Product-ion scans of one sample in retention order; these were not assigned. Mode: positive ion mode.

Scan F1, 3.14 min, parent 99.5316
75.025:32 77.058:42 79.018:96 81.062:24 81.937:57 85.021:49 87.004:78 88.023:100 88.079:11 90.947:29 96.011:78 97.015:55

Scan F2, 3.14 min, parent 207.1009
75.025:17 85.028:15 89.041:16 93.070:15 96.092:19 113.061:15 118.981:18 121.095:22 124.083:23 125.001:19 133.046:17 146.068:34 149.048:16 162.014:18 162.994:17 164.117:86 167.057:26 167.107:20 167.142:15 169.036:17 172.829:16 176.075:23 182.135:36 184.064:17 186.997:25 189.068:18 194.903:20 207.098:100

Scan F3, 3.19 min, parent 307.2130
83.051:14 101.061:18 109.107:15 113.062:16 119.996:13 121.016:66 123.011:25 131.076:17 134.068:13 137.011:66 139.059:12 145.065:15 153.004:17 155.021:47 157.004:12 161.138:12 164.015:17 171.016:100 200.095:18 223.046:13 236.101:15 239.114:23 249.115:16 255.102:21 273.192:19 291.113:16 305.135:31 305.174:14

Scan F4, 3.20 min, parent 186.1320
77.006:10 81.069:9 84.059:4 84.958:11 85.962:5 96.893:5 121.100:10 125.061:5 125.960:5 127.094:33 128.025:5 128.095:8 142.122:4 145.105:35 146.044:5 158.056:6 162.102:5 163.116:100 164.118:17 165.110:7 167.105:8 168.986:4 169.085:5 169.109:6 178.054:5 180.020:5 181.126:49 182.131:5

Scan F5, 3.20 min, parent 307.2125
79.056:22 116.966:16 119.000:22 121.015:44 122.994:16 123.118:15 125.011:16 128.975:15 137.005:29 139.052:15 147.116:14 154.001:22 155.018:48 162.061:16 167.066:21 171.017:38 193.159:16 200.103:28 205.110:25 217.134:17 221.114:16 223.119:37 224.121:23 225.129:19 239.118:100 264.142:15 291.169:16 307.211:77

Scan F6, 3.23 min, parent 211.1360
84.961:59 95.048:54 97.996:31 105.037:58 109.068:31 110.039:38 114.997:35 123.076:36 125.061:55 132.002:36 132.968:60 133.103:99 135.074:43 135.085:41 137.060:32 145.007:60 145.964:37 149.134:55 150.109:42 159.120:53 163.117:32 163.206:35 165.010:33 166.073:32 170.983:32 172.060:33 195.141:53 200.100:100

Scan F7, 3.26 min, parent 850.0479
175.991:4 227.925:5 228.912:5 245.936:9 246.918:4 247.935:2 248.919:2 299.925:4 319.931:2 655.965:4 675.981:8 696.000:2 808.001:100 809.003:20 810.002:2 850.041:11

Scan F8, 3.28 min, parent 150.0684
76.993:19 85.098:15 95.009:21 99.043:12 106.025:33 108.082:28 115.022:24 122.100:20 123.084:32 125.979:32 131.003:23 132.942:11 132.959:15 133.934:26 137.057:100 139.007:23 140.057:41 146.056:28 146.990:30

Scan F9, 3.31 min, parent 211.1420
83.049:100 84.054:65 85.029:46 90.023:51 91.056:59 96.990:65 111.080:46 114.953:80 114.996:47 115.040:49 127.009:73 135.082:51 138.120:65 140.041:47 150.069:50 152.993:45 153.091:58 153.127:54 154.074:46 158.054:61 162.134:51 166.950:49 168.982:46 170.118:49 183.063:61 186.998:54 195.101:84 209.109:61

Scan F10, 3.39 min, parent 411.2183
84.960:6 95.086:4 113.009:3 125.062:4 129.102:4 167.043:4 176.919:4 181.132:4 203.041:6 208.033:4 209.157:4 243.091:6 247.064:9 248.071:6 265.080:25 269.090:5 275.079:3 279.122:3 283.027:4 283.047:4 283.088:13 328.882:5 337.985:4 375.082:4 380.035:4 393.210:5 409.202:55 411.219:100

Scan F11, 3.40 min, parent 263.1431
75.028:7 109.105:9 111.117:7 116.006:6 125.010:14 132.892:8 133.008:20 134.968:8 136.120:6 137.096:7 152.075:6 153.002:7 158.054:9 159.099:6 165.005:6 186.998:11 189.053:7 191.094:13 196.990:9 200.100:100 201.106:17 203.118:7 209.101:19 222.128:6 232.086:9 234.020:6 259.087:6 261.105:11

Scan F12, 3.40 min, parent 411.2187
84.959:4 114.952:6 193.048:4 247.075:3 247.129:3 251.807:3 256.100:3 257.065:3 265.078:23 267.090:5 283.092:14 291.151:3 293.129:3 309.030:3 309.165:3 324.051:3 338.017:3 349.176:3 349.954:4 354.949:3 391.348:3 393.163:3 393.201:3 394.232:3 409.145:3 409.203:41 409.282:3 411.222:100

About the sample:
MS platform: maXis
Run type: blank
Project: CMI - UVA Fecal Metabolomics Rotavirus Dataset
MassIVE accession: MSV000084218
